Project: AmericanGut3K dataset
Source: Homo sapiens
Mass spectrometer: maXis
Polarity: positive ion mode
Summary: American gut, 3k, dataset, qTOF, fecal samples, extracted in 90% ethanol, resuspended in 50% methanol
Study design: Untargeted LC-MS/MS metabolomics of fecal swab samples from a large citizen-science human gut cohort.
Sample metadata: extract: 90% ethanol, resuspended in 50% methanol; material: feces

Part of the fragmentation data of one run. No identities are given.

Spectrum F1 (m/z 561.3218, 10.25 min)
221.1328[0.03], 264.2701[0.03], 282.2795[0.04], 393.1357[0.04], 430.3824[0.06], 435.3608[0.03], 479.0194[0.03], 513.1860[0.04], 515.2610[0.04], 515.3127[0.17], 515.4191[0.04], 516.2909[0.05], 518.3389[0.04], 535.9751[0.03], 540.7750[0.03], 541.3660[0.03], 545.5175[0.03], 546.5148[0.04], 546.5499[0.11], 557.5908[0.05], 558.4250[0.03], 559.2680[0.05], 559.3779[0.86], 559.4941[0.12], 559.5254[0.13], 561.3253[1.00]

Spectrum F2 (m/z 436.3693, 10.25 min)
87.0186[0.02], 98.9837[1.00], 116.9940[0.14], 267.1710[0.07], 268.0429[0.02], 332.2900[0.02], 418.3855[0.02]

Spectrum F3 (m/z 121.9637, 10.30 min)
105.0683[0.07], 121.9663[1.00]

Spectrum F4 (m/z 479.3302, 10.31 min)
98.9823[0.28], 118.9576[0.07], 172.1667[0.08], 241.1833[0.07], 246.9506[0.10], 267.1578[0.13], 309.3112[0.09], 311.1323[0.09], 311.2883[0.05], 330.1379[0.10], 338.0321[0.08], 372.2439[0.06], 409.1042[0.07], 430.9267[0.06], 436.3599[0.08], 462.3480[0.09], 476.2683[0.10], 476.3906[0.09], 477.2270[0.05], 477.3261[0.16], 479.3266[1.00]

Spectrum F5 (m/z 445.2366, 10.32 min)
228.8097[0.07], 364.9624[0.06], 399.2342[0.06], 400.2228[0.04], 443.2876[0.09], 443.3200[0.08], 445.2358[1.00]

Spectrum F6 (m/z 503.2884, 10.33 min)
235.1443[0.12], 250.2967[0.09], 335.9874[0.05], 439.0880[0.06], 457.2778[0.08], 458.2715[0.11], 465.4386[0.04], 503.2818[1.00]

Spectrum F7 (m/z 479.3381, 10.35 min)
98.9813[1.00], 124.9377[0.28], 238.2556[0.39], 311.1357[0.57], 312.1322[0.35], 421.2365[0.29], 432.0042[0.24]

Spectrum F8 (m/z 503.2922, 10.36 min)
91.0550[0.61], 122.0323[0.78], 241.1161[0.57], 255.2307[0.46], 284.2951[0.50], 418.0520[0.50], 418.9791[0.37], 433.0162[0.41], 460.3524[0.39], 483.3541[0.39], 500.3894[0.41], 500.5477[0.85], 501.3395[1.00], 501.5609[0.46]

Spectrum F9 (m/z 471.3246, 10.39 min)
147.1170[0.50], 241.1978[0.81], 389.2552[0.55], 399.3953[0.79], 400.9947[1.00], 403.4557[0.40], 427.2425[0.50], 431.3690[0.43], 435.1418[0.50], 467.9746[0.38], 469.2352[0.69], 469.4120[0.62]

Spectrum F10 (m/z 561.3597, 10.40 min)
161.1170[0.04], 167.0926[0.05], 184.2050[0.06], 393.1521[0.04], 418.2218[0.04], 473.2817[0.04], 474.2717[0.04], 515.3229[0.12], 516.2045[0.04], 516.3032[0.03], 521.2669[0.06], 542.4964[0.06], 558.4308[0.03], 559.3787[1.00], 559.5109[0.06]

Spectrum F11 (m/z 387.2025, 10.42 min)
133.0851[0.05], 149.1310[0.04], 237.1339[0.04], 318.9830[0.05], 339.3407[0.10], 341.1035[0.06], 341.1894[0.15], 385.2535[0.24], 385.2958[0.06], 387.1999[1.00]

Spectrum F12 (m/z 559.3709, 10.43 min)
87.0429[1.00], 124.0842[0.26], 145.0798[0.27], 183.0668[0.23], 203.1254[0.27], 205.1317[0.21], 221.1088[0.25], 291.2082[0.30], 305.1603[0.21], 323.1455[0.20], 401.2442[0.24], 457.2723[0.45], 515.3123[0.31], 515.4243[0.27], 531.9262[0.21], 535.9991[0.26], 540.4257[0.25], 556.3507[0.18], 556.4202[0.20], 557.3338[0.20], 557.3710[0.20], 557.4304[0.22], 557.7910[0.23]

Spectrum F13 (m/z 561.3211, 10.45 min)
140.0442[0.04], 197.0618[0.04], 206.0736[0.03], 282.2751[0.04], 310.3111[0.04], 450.8814[0.03], 457.2807[0.03], 515.3275[0.14], 553.6381[0.03], 557.4480[0.05], 559.1059[0.03], 559.2295[0.04], 559.3764[0.63], 559.4618[0.05], 559.5187[0.16], 561.3247[1.00]

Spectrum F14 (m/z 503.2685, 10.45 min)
139.0752[0.31], 198.0844[0.36], 202.0784[0.31], 359.2045[0.38], 411.2827[0.35], 457.2718[1.00], 458.2823[0.36], 476.0749[0.54], 486.9091[0.38], 500.2230[0.22], 500.3592[0.35], 501.3266[0.72], 501.3798[0.36]

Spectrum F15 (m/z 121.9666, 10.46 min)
121.9639[1.00], 122.0960[0.14]

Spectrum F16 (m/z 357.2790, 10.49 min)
100.0453[0.05], 109.1010[0.07], 119.0863[0.06], 135.1154[0.12], 147.1198[0.12], 149.1334[0.04], 160.0999[0.07], 163.1425[0.04], 181.1317[0.09], 193.1203[0.05], 234.1579[0.05], 247.1696[0.06], 248.1694[0.06], 258.0073[0.05], 261.1966[0.10], 273.1531[0.03], 275.2061[0.04], 287.1993[0.05], 311.1822[0.03], 355.2276[0.06], 355.2776[0.03], 357.2753[1.00]

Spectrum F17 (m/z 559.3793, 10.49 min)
87.0439[0.04], 171.1328[0.07], 189.1606[0.05], 256.1302[0.06], 266.2642[0.06], 273.2624[0.04], 291.2188[0.04], 294.2707[0.06], 317.2822[0.05], 325.3255[0.05], 373.0885[0.03], 457.2720[0.06], 515.3241[0.12], 519.8078[0.05], 551.0990[0.07], 556.3759[0.08], 557.3199[0.05], 557.3787[0.15], 557.4444[0.03], 559.3845[1.00]

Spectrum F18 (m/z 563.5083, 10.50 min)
97.0995[0.05], 115.0978[0.05], 139.1095[0.04], 155.1453[0.03], 161.1305[0.04], 167.1771[0.03], 170.0519[0.03], 171.1215[0.04], 179.1829[0.04], 185.1614[0.04], 191.1797[0.09], 226.0116[0.05], 263.2349[0.05], 282.2643[0.06], 299.1480[0.05], 310.3064[0.05], 357.1812[0.03], 389.2054[0.03], 469.3221[0.04], 503.9974[0.04], 515.3423[0.04], 516.3262[0.09], 545.4796[0.06], 548.5295[0.06], 560.3807[0.11], 560.4922[0.03], 561.3263[1.00], 561.5457[0.04]

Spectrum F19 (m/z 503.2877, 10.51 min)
148.9769[0.09], 162.0505[0.09], 294.2444[0.06], 311.2896[0.12], 317.1859[0.12], 332.6926[0.06], 343.1162[0.05], 385.8664[0.05], 399.1962[0.09], 437.2839[0.05], 457.2806[0.25], 463.3964[0.07], 500.4537[0.06], 501.0904[0.05], 501.3197[0.13], 503.2842[1.00]
